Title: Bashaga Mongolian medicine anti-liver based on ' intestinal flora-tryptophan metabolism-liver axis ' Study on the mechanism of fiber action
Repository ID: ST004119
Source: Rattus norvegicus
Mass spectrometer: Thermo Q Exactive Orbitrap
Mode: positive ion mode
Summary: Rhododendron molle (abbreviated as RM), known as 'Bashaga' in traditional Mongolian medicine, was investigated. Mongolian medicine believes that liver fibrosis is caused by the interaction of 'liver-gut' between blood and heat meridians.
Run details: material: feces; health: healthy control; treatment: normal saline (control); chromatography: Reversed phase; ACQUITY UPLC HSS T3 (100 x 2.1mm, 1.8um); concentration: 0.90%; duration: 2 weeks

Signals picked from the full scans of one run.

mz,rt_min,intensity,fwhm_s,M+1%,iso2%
460.2101,7.54,6.7e5,9,-,-
488.2415,7.54,5.2e5,7,-,-
468.3091,7.54,3.4e5,11,-,-
317.2690,7.54,2.5e5,17,-,-
237.1488,7.54,1.3e5,22,-,-
293.2478,7.57,2.1e6,9,19,-
261.2216,7.57,1.9e6,9,-,-
415.3211,7.57,8.8e5,9,-,-
401.3419,7.57,8.3e5,11,29,-
243.2111,7.57,6.6e5,9,-,-
428.3740,7.57,5.7e5,7,33,-
383.3313,7.57,5.4e5,11,-,-
661.5253,7.57,4.1e5,13,-,-
919.5681,7.57,4.1e5,11,113,-
123.1173,7.57,3.2e5,9,-,-
165.1278,7.57,2.6e5,13,-,-
186.0764,7.57,2.5e5,11,-,-
427.2458,7.57,1.9e5,9,-,-
303.2322,7.57,1.9e5,22,-,-
155.1069,7.57,1.7e5,20,-,-
237.1852,7.57,1.3e5,13,-,-
453.3372,7.57,1.2e5,28,-,-
431.3123,7.61,1.4e6,11,26,-
556.3697,7.61,5.1e5,11,-,-
413.3027,7.61,3.4e5,13,-,-
108.0234,7.61,2.8e5,54,-,-
454.3896,7.61,2.5e5,13,-,-
453.2956,7.61,2.2e5,17,-,-
418.3404,7.61,1.4e5,17,-,-
251.2006,7.61,1.3e5,39,-,-
455.3524,7.64,7.6e5,13,37,-
278.1880,7.64,7.5e5,13,-,-
483.3453,7.64,5.8e5,20,42,-
545.4055,7.64,4.3e5,9,-,-
253.1801,7.64,4.1e5,9,-,-
387.2895,7.64,3.4e5,7,-,-
130.1544,7.64,2.2e5,61,-,-
233.1540,7.64,2.1e5,9,-,-
467.3147,7.64,1.3e5,17,-,-
166.9834,7.64,1.1e5,24,-,-
439.3211,7.68,2.2e6,9,27,-
626.3668,7.68,4.6e5,9,-,-
559.4574,7.68,3.1e5,9,-,-
502.2909,7.68,2.5e5,15,-,-
369.2793,7.68,2.1e5,9,-,-
389.7507,7.68,1.9e5,52,-,-
427.2845,7.68,1.4e5,13,-,-
554.4211,7.72,1.5e6,11,36,-
318.2465,7.72,1.2e6,7,-,-
144.0658,7.72,9.9e5,11,-,-
383.2947,7.72,2.4e5,13,-,-
471.3103,7.72,2.0e5,20,-,-
477.3203,7.72,2.0e5,20,-,-
126.0554,7.72,2.0e5,22,-,-
948.5379,7.72,1.8e5,17,-,-
412.3659,7.72,1.4e5,24,-,-
719.4480,7.72,1.4e5,76,-,-
355.2637,7.75,5.5e5,15,-,-
543.2920,7.75,5.0e5,15,36,-
321.2428,7.75,4.6e5,17,-,-
501.3040,7.75,4.0e5,11,-,-
565.2742,7.75,2.6e5,15,-,-
155.9930,7.75,1.3e5,24,-,-
451.3428,7.75,1.1e5,11,-,-
441.3373,7.79,1.1e6,13,-,-
659.3541,7.79,6.9e5,17,32,-
389.2487,7.79,4.4e5,107,-,-
411.3264,7.79,4.0e5,15,-,-
385.3470,7.79,2.6e5,11,-,-
405.3004,7.79,2.4e5,11,-,-
271.2270,7.79,2.2e5,13,-,-
211.1120,7.79,2.0e5,13,-,-
193.1591,7.83,1.4e6,11,-,-
233.1903,7.83,1.1e6,9,-,-
177.1641,7.83,1.1e6,11,-,-
391.3365,7.83,1.1e6,9,-,-
237.2215,7.83,9.6e5,11,-,-
255.2321,7.83,9.5e5,13,-,-
189.1641,7.83,9.0e5,11,16,-
221.1903,7.83,8.5e5,6,-,-
219.1746,7.83,8.4e5,11,-,-
245.1903,7.83,7.9e5,9,-,-
215.1797,7.83,7.6e5,9,-,-
203.1798,7.83,7.2e5,11,-,-
187.1485,7.83,7.1e5,9,-,-
371.2798,7.83,6.7e5,13,-,-
201.1641,7.83,6.6e5,11,-,-
337.2741,7.83,6.3e5,11,-,-
112.5200,7.83,4.4e5,24,-,-
219.2110,7.83,4.1e5,6,-,-
145.1014,7.83,3.9e5,11,-,-
473.3090,7.83,3.6e5,13,-,-
327.2687,7.83,3.0e5,9,-,-
131.0858,7.83,2.5e5,9,-,-
273.2216,7.83,2.2e5,9,-,-
369.3153,7.83,1.9e5,15,-,-
140.9515,7.83,1.8e5,70,-,-
100.9572,7.83,1.3e5,74,-,-
285.2427,7.83,1.2e5,24,-,-
466.3687,7.86,1.7e6,6,-,-
175.1485,7.86,1.2e6,11,-,-
485.3623,7.86,1.1e6,9,36,-
702.4638,7.86,9.0e5,11,32,-
544.3386,7.86,7.9e5,9,33,-
231.1746,7.86,7.6e5,9,-,-
415.3038,7.86,6.7e5,6,-,-
207.1747,7.86,6.3e5,13,-,-
149.1327,7.86,6.2e5,11,-,-
133.1015,7.86,6.1e5,13,-,-
163.1484,7.86,6.1e5,11,-,-
599.3947,7.86,5.7e5,9,-,-
147.1170,7.86,5.0e5,11,-,-
786.4484,7.86,5.0e5,26,-,-
353.1778,7.86,4.9e5,6,-,-
121.1016,7.86,4.8e5,11,-,-
221.1538,7.86,4.6e5,11,-,-
135.1171,7.86,4.6e5,15,-,-
173.1329,7.86,4.0e5,11,-,-
165.1277,7.86,3.8e5,9,-,-
119.0860,7.86,3.6e5,13,-,-
189.1276,7.86,3.6e5,11,-,-
191.1796,7.86,3.5e5,9,-,-
185.1539,7.86,3.4e5,9,-,-
159.1171,7.86,3.4e5,11,-,-
647.4500,7.86,3.3e5,11,-,-
513.3556,7.86,3.1e5,26,-,-
167.1433,7.86,3.1e5,9,-,-
151.1120,7.86,2.9e5,22,-,-
181.1590,7.86,2.9e5,9,-,-
109.1018,7.86,2.9e5,15,-,-
111.1173,7.86,2.8e5,9,-,-
515.3719,7.86,2.5e5,48,-,-
213.1639,7.86,2.4e5,9,-,-
203.1433,7.86,2.1e5,11,-,-
153.1277,7.86,1.9e5,20,-,-
167.9989,7.86,1.8e5,52,-,-
407.2944,7.86,1.6e5,11,-,-
172.1698,7.86,1.6e5,89,-,-
155.1069,7.86,1.5e5,17,-,-
105.0705,7.86,1.5e5,20,-,-
195.1748,7.86,1.4e5,11,-,-
465.2976,7.86,1.4e5,11,-,-
101.5094,7.86,1.4e5,24,-,-
438.3446,7.86,1.4e5,24,-,-
137.1327,7.86,1.3e5,13,-,-
329.2480,7.86,1.3e5,17,-,-
235.2059,7.86,1.3e5,13,-,-
547.3622,7.86,1.2e5,26,-,-
142.9914,7.86,1.1e5,30,-,-
365.2690,7.90,2.2e6,9,-,-
716.4427,7.90,1.5e6,15,36,-
407.3313,7.90,1.3e6,9,30,-
480.3454,7.90,9.0e5,9,-,-
482.3611,7.90,7.5e5,7,-,-
161.1328,7.90,6.6e5,11,-,-
320.1048,7.90,6.6e5,9,-,-
487.3410,7.90,4.1e5,11,-,-
258.2430,7.90,3.9e5,15,-,-
211.1696,7.90,3.0e5,11,-,-
373.2742,7.90,2.9e5,33,-,-
407.3164,7.90,2.8e5,20,-,-
429.3370,7.90,2.8e5,20,-,-
447.3475,7.90,2.7e5,13,-,-
199.1696,7.90,2.7e5,15,-,-
465.3577,7.90,2.5e5,13,-,-
389.2685,7.90,2.4e5,15,-,-
191.1069,7.90,2.2e5,24,-,-
721.3986,7.90,2.1e5,11,-,-
804.5316,7.90,2.1e5,13,-,-
336.2534,7.90,2.0e5,13,-,-
171.1382,7.90,1.9e5,15,-,-
475.3420,7.90,1.6e5,52,-,-
179.1798,7.90,1.5e5,15,-,-
301.2165,7.90,1.4e5,24,-,-
247.1679,7.90,1.4e5,35,-,-
479.2776,7.90,1.2e5,24,-,-
179.1433,7.93,1.2e6,11,-,-
608.4317,7.93,1.1e6,9,44,-
267.2321,7.93,4.8e5,22,-,-
265.1801,7.93,3.6e5,13,-,-
319.0967,7.93,2.9e5,11,-,-
360.7297,7.93,2.6e5,35,-,-
201.2355,7.93,1.9e5,65,-,-
181.9782,7.93,1.2e5,17,-,-
116.1074,7.93,1.1e5,30,-,-
312.3628,7.97,2.0e5,24,-,-
572.3645,7.97,1.4e5,39,-,-
229.2723,7.97,1.1e5,13,-,-
377.2690,8.01,4.2e5,20,-,-
464.3463,8.01,3.9e5,9,-,-
396.3326,8.01,3.8e5,9,-,-
440.3592,8.01,3.2e5,9,-,-
471.3467,8.01,3.0e5,17,-,-
674.4684,8.01,3.0e5,11,-,-
437.3055,8.01,1.3e5,15,-,-
122.0605,8.01,1.1e5,26,-,-
441.3004,8.04,1.3e6,9,34,-
341.2842,8.04,9.7e5,13,-,-
315.2534,8.04,8.6e5,7,-,-
455.3158,8.04,6.0e5,9,-,-
